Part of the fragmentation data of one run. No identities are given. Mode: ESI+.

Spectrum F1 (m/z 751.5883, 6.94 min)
361.275; 10
362.277; 13
364.262; 41
365.264; 34
387.290; 78
388.294; 100
391.279; 8
603.533; 25
610.528; 40
733.538; 8

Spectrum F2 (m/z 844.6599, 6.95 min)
184.073; 19
529.400; 2
599.514; 2
658.583; 3
659.594; 5
703.567; 7
786.603; 100
844.659; 22

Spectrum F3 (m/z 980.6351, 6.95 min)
184.074; 13
786.602; 100
980.634; 20

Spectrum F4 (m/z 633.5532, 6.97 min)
244.213; 6
261.224; 9
262.227; 6
285.243; 6
335.258; 25
336.261; 21
337.274; 58
338.279; 51
598.490; 100
616.500; 89

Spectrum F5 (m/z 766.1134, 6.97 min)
125.011; 6
184.073; 100
387.289; 5
388.300; 15
624.551; 19
625.512; 19
627.535; 47
628.522; 9
745.571; 27

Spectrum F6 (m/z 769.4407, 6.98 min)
341.306; 8
342.309; 7
627.535; 14
628.539; 100

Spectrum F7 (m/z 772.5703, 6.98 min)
184.073; 33
185.077; 4
341.304; 5
342.306; 5
603.536; 20
628.538; 20
629.540; 27
630.542; 23
631.548; 100
772.567; 98

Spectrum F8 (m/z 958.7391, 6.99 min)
293.212; 18
613.485; 2
630.489; 2
631.492; 55
659.452; 31
905.693; 3
923.693; 40
940.724; 2
941.710; 8
958.737; 100

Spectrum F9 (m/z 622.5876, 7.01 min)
245.226; 5
262.252; 6
263.236; 11
325.238; 79
379.284; 100
545.459; 66
587.465; 5
604.579; 7
605.478; 25
622.581; 16

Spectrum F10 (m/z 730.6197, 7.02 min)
184.074; 56
302.313; 9
339.292; 12
550.549; 47
550.580; 31
561.526; 35
568.563; 100
589.520; 34
589.545; 20
730.626; 22

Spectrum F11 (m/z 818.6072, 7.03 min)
184.074; 11
613.562; 1
631.573; 1
633.581; 20
635.541; 3
677.561; 1
759.531; 12
760.586; 3
816.021; 1
818.605; 100

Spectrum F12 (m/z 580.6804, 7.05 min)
59.065; 6
95.084; 4
137.153; 5
264.265; 33
285.248; 7
312.265; 11
313.272; 9
562.562; 100

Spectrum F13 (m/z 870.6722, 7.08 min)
184.073; 25
685.607; 15
811.596; 3
812.618; 100
824.628; 4
870.673; 23

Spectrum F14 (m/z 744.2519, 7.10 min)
265.258; 4
266.285; 7
279.274; 3
292.298; 5
292.310; 3
313.276; 32
339.289; 48
364.268; 11
390.273; 8
603.533; 100

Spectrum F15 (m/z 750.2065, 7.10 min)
184.079; 11
185.072; 15
186.078; 7
595.414; 40
609.538; 100

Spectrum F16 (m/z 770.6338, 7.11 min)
184.073; 17
629.550; 100
762.602; 2

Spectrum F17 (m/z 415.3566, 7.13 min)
95.088; 3
123.081; 3
151.076; 64
159.083; 4
177.091; 24
191.106; 19
205.121; 25
219.138; 3
317.244; 3
415.356; 100

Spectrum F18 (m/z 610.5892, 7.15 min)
59.064; 2
311.258; 13
312.261; 30
313.264; 18
337.274; 16
338.277; 30
339.281; 23
573.491; 3
575.495; 100
593.505; 22

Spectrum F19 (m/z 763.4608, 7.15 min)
125.000; 4
184.074; 100
185.076; 18
761.184; 6

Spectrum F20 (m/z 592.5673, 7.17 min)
264.268; 13
311.262; 5
312.260; 4
337.273; 4
338.281; 5
500.458; 15
518.467; 4
574.490; 100
574.557; 9
592.568; 21

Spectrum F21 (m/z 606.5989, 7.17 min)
71.093; 12
95.085; 6
266.249; 5
339.292; 100

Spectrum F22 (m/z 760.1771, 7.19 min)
86.101; 3
125.001; 5
184.074; 100
362.272; 2
363.288; 5
613.546; 3
613.588; 2
618.553; 6
741.628; 2
757.227; 3

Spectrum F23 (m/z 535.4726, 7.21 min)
55.062; 1
57.077; 2
83.104; 1
97.105; 1
109.103; 1
135.117; 3
264.267; 16
265.272; 12
283.277; 2
535.473; 100

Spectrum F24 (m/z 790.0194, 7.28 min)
86.098; 2
125.000; 5
184.074; 100
185.077; 19
787.115; 4

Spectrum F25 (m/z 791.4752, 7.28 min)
125.001; 4
184.073; 100
185.076; 37
186.078; 21
187.081; 3
602.526; 5
605.545; 4
606.553; 23
789.169; 4

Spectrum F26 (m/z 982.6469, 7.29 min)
184.073; 12
788.617; 100
982.645; 23

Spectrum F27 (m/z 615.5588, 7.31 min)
57.074; 6
121.101; 6
168.141; 8
179.140; 9
186.148; 16
551.559; 42
562.562; 8
580.369; 36
597.552; 7
615.563; 100

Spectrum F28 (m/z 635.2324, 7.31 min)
261.224; 4
263.238; 6
335.258; 5
337.275; 78
338.278; 15
339.289; 11
599.505; 100
600.509; 43
617.515; 64
618.519; 32

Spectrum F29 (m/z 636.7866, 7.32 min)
336.262; 3
337.274; 22
338.278; 39
339.282; 30
340.293; 4
341.297; 3
599.504; 3
600.506; 3
601.511; 100
619.522; 53

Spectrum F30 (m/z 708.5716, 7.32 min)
315.027; 5
411.314; 45
463.341; 68
521.459; 5
547.472; 39
575.493; 5
667.235; 71
667.256; 31
691.545; 41
708.579; 100

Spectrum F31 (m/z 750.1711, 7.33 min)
361.278; 3
606.547; 23
607.560; 15
608.556; 100

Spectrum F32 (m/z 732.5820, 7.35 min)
184.074; 15
185.076; 2
313.276; 6
339.285; 2
435.312; 10
591.561; 12
599.504; 14
697.559; 2
715.551; 4
732.577; 100

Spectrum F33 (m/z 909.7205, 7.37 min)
277.217; 3
599.504; 4
615.497; 16
627.461; 15
629.475; 2
631.506; 2
785.599; 3
795.612; 3
891.710; 31
909.719; 100

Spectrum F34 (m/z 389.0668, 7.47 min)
116.969; 33
134.979; 5
152.990; 2
195.036; 100
371.056; 19
389.065; 6

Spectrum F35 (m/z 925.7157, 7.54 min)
277.218; 6
293.214; 5
615.501; 17
625.445; 2
631.496; 20
643.456; 26
801.597; 2
830.651; 2
907.704; 77
925.713; 100

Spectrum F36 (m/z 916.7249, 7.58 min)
184.075; 86
277.219; 13
573.483; 16
589.482; 25
605.471; 19
625.449; 14
643.459; 37
655.561; 13
881.695; 73
899.700; 100

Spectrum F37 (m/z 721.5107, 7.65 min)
59.066; 18
421.298; 18
422.300; 17
424.314; 11
580.540; 53
601.521; 16
602.527; 100
602.567; 5
661.454; 5
721.514; 78

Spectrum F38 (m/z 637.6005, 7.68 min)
263.238; 6
264.241; 5
337.275; 67
338.278; 72
339.290; 67
340.294; 74
528.486; 4
601.520; 4
602.523; 100
620.533; 31

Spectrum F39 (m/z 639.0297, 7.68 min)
264.268; 4
337.275; 19
338.278; 36
339.286; 42
340.294; 39
341.297; 27
602.522; 8
603.526; 100
620.597; 7
621.537; 22

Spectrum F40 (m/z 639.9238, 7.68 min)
337.273; 8
338.278; 23
339.284; 34
340.291; 38
341.297; 30
342.300; 16
603.592; 8
604.530; 100
621.601; 26
622.540; 27

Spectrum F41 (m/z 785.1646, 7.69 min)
264.270; 61
265.273; 44
266.276; 23
592.588; 14
603.596; 26
604.596; 100
620.598; 17
621.599; 14
622.602; 36
643.588; 32

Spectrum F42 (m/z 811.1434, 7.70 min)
184.073; 30
264.271; 32
265.271; 25
627.590; 76
628.606; 15
629.602; 33
630.612; 65
648.628; 29
751.583; 100
775.633; 22

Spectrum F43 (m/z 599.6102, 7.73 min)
299.258; 14
300.263; 12
313.274; 5
314.278; 4
325.276; 5
326.277; 5
339.291; 13
340.294; 18
564.508; 100
582.517; 5

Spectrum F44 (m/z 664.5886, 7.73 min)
264.269; 31
338.277; 16
366.309; 18
496.270; 21
608.397; 26
628.601; 37
629.540; 51
646.616; 75
647.550; 45
664.582; 100

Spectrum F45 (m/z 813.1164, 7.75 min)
184.074; 100
264.268; 6
629.543; 7
632.634; 10
753.529; 9
753.575; 6
790.636; 5
794.693; 13
795.676; 6
811.099; 5

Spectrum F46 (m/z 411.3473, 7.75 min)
57.075; 3
67.058; 2
71.089; 7
81.071; 2
95.085; 5
109.103; 2
155.143; 5
183.174; 4
217.019; 58
411.347; 100

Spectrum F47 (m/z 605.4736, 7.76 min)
155.144; 1
217.012; 2
271.204; 1
279.114; 3
383.327; 3
405.304; 3
411.348; 1
433.338; 2
587.506; 1
605.474; 100

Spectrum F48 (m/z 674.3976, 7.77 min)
151.160; 22
337.278; 100
339.286; 54
365.308; 50
553.508; 31
614.195; 43
616.193; 36
627.540; 59
639.532; 37
657.544; 79

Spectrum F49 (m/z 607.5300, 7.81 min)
262.254; 15
263.256; 14
325.273; 16
327.293; 25
337.272; 13
339.292; 12
550.634; 16
589.521; 100
589.574; 62
607.536; 100

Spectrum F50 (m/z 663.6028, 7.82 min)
337.276; 11
338.279; 12
339.290; 35
340.294; 31
363.291; 23
364.293; 30
365.306; 9
366.309; 11
628.540; 100
646.551; 76

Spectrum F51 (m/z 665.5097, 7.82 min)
339.285; 6
340.288; 8
368.289; 8
379.284; 7
380.288; 6
588.510; 10
630.543; 15
647.620; 11
648.551; 13
665.519; 100

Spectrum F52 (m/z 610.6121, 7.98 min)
252.267; 4
263.232; 7
264.267; 25
282.287; 6
313.274; 48
337.271; 45
339.304; 5
575.504; 100
577.523; 12
593.519; 6

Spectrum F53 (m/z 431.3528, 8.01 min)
116.968; 24
151.076; 4
165.090; 9
166.097; 6
167.071; 15
167.093; 5
195.036; 71
237.084; 81
413.339; 4
431.354; 100

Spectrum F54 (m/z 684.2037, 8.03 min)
147.066; 3
207.033; 5
221.084; 8
267.000; 4
281.052; 4
341.019; 27
355.071; 15
400.987; 4
429.089; 34
684.206; 100

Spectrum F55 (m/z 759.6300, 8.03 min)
184.074; 100
185.078; 15
368.330; 9
479.373; 12
503.373; 39
531.401; 11
589.483; 9
600.612; 14
618.619; 51
741.605; 8

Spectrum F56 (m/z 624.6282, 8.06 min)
284.296; 11
325.275; 24
339.290; 24
340.293; 7
340.359; 8
341.296; 8
589.521; 43
606.549; 25
606.617; 87
624.625; 100

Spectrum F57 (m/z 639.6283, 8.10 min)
263.237; 4
337.275; 33
338.279; 37
339.291; 28
340.294; 31
341.306; 38
342.310; 41
603.535; 4
604.539; 100
622.550; 10

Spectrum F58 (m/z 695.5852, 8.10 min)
129.056; 7
265.251; 5
411.315; 19
413.319; 4
413.333; 10
431.340; 10
580.539; 100
677.581; 6
693.324; 3
695.579; 92

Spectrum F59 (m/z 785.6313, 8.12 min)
184.073; 7
277.220; 3
491.410; 3
503.372; 9
505.387; 13
529.387; 12
575.509; 5
613.481; 7
767.615; 3
785.626; 100

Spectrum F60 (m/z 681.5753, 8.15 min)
367.328; 5
380.286; 7
381.290; 13
382.300; 13
383.309; 12
384.305; 5
576.497; 5
604.529; 14
664.541; 4
681.575; 100

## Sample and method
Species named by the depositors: Homo sapiens/Rattus norvegicus
Method: QTOF positive mode
Study: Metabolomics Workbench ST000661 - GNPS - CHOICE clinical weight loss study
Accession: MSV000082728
